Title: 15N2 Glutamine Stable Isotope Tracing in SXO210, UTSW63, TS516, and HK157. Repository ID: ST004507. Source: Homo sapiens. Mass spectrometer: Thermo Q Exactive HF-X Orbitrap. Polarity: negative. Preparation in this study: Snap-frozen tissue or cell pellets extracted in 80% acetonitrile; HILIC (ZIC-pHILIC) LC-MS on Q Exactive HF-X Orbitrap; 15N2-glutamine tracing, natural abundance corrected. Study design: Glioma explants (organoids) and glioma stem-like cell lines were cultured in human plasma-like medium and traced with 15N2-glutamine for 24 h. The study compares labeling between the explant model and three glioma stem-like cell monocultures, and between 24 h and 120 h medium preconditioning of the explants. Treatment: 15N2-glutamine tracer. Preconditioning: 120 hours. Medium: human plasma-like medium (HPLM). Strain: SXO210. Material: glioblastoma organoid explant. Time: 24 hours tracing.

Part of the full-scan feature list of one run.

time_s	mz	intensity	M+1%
837	510.875	6.8e4	-
837	233.978	5.8e4	-
837	351.860	4.8e4	-
837	255.238	4.4e4	-
837	305.023	4.3e4	-
837	113.061	4.2e4	-
838	105.019	1.0e5	-
838	168.026	9.4e4	-
838	309.170	8.3e4	-
838	118.009	6.8e4	-
838	291.083	5.1e4	-
838	204.913	4.9e4	-
838	265.944	4.1e4	-
839	225.218	1.9e5	-
839	109.040	1.4e5	-
839	155.037	6.9e4	-
839	94.030	6.2e4	-
839	438.899	5.8e4	-
839	127.040	4.6e4	-
839	183.974	4.4e4	-
841	237.124	7.2e4	-
841	239.140	5.8e4	-
841	123.020	4.3e4	-
841	150.002	4.1e4	-
842	121.054	3.3e5	-
842	95.980	1.1e5	-
842	194.988	4.5e4	-
842	237.091	4.3e4	-
843	270.101	5.7e5	-
843	120.038	4.6e5	-
843	166.018	7.6e4	-
843	187.097	7.5e4	-
843	220.887	6.8e4	-
843	242.966	6.6e4	-
844	121.005	3.6e5	-
844	140.986	6.0e4	-
844	430.860	4.3e4	-
844	428.837	4.0e4	-
845	121.039	9.8e4	-
845	121.022	6.1e4	-
